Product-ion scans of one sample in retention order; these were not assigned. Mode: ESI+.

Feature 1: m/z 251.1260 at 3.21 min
Peak m/z,INTENSITY (%)
155.0522,10
165.0964,12
172.0646,12
189.9984,12
193.0849,55
197.0124,12
199.1088,11
206.0943,12
233.1164,14
251.1257,100

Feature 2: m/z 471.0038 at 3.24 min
Peak m/z,INTENSITY (%)
84.0428,13
84.0798,32
86.0971,100
129.1026,13
176.0829,13
239.1156,11
249.0982,30
267.1119,27
338.1965,17
417.2514,13

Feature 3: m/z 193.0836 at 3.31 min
Peak m/z,INTENSITY (%)
101.0277,15
107.0835,29
121.0417,16
130.0195,16
135.0177,17
135.0433,23
148.9887,15
149.0153,17
151.0769,15
193.0863,100

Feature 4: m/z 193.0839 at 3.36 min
Peak m/z,INTENSITY (%)
94.0671,15
105.0573,12
117.0903,13
126.9947,13
133.0663,15
135.0455,23
151.9532,18
164.9835,16
170.9747,12
193.0840,100

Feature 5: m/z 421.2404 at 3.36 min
Peak m/z,INTENSITY (%)
157.0491,8
233.0945,10
253.1360,10
262.9415,8
268.9630,9
327.1074,9
339.0890,11
345.3373,11
360.1025,8
421.2402,100

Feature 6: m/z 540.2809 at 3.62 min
Peak m/z,INTENSITY (%)
84.0783,44
86.0959,100
101.0718,45
110.0720,51
129.1036,61
261.1610,33
269.1877,38
318.1991,32
364.2460,66
540.2789,42

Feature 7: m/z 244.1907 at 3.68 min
Peak m/z,INTENSITY (%)
86.0968,4
120.0819,3
129.1152,2
138.1244,3
142.1223,5
156.1360,3
198.1864,100
199.1890,19
200.1920,2
244.1939,54

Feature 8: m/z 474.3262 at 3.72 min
Peak m/z,INTENSITY (%)
84.0796,80
86.0974,88
89.0580,72
129.1002,47
133.0849,52
177.1103,60
221.1388,59
263.1345,69
457.3024,100
474.3294,61

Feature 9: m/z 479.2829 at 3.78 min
Peak m/z,INTENSITY (%)
84.0462,6
86.0972,7
102.0548,9
173.0899,11
201.0859,7
251.1214,7
336.8434,5
471.7528,5
477.2703,6
479.2855,100

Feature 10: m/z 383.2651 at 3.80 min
Peak m/z,INTENSITY (%)
103.0756,10
138.0762,4
147.1040,4
156.1375,26
157.1409,5
161.0676,4
183.1507,100
184.1512,13
203.1176,5
205.1319,51

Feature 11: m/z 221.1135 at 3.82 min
Peak m/z,INTENSITY (%)
98.9934,9
160.9995,10
178.1605,13
190.1020,12
197.0425,12
210.0825,10
211.1305,29
212.0878,14
216.9837,10
221.1140,100

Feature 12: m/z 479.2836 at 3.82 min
Peak m/z,INTENSITY (%)
84.0426,13
86.0977,16
102.0544,9
136.0774,9
142.0659,8
195.0830,11
212.0982,8
254.1114,8
476.4341,14
479.2848,100

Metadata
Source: Homo sapiens
Acquired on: maXis 4G
Preparation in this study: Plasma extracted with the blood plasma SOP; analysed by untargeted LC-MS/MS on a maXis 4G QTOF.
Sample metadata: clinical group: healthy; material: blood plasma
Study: Nobel twin study blood plasma
Keywords: blood, serum, twins, NAFLD, Cirrhosis
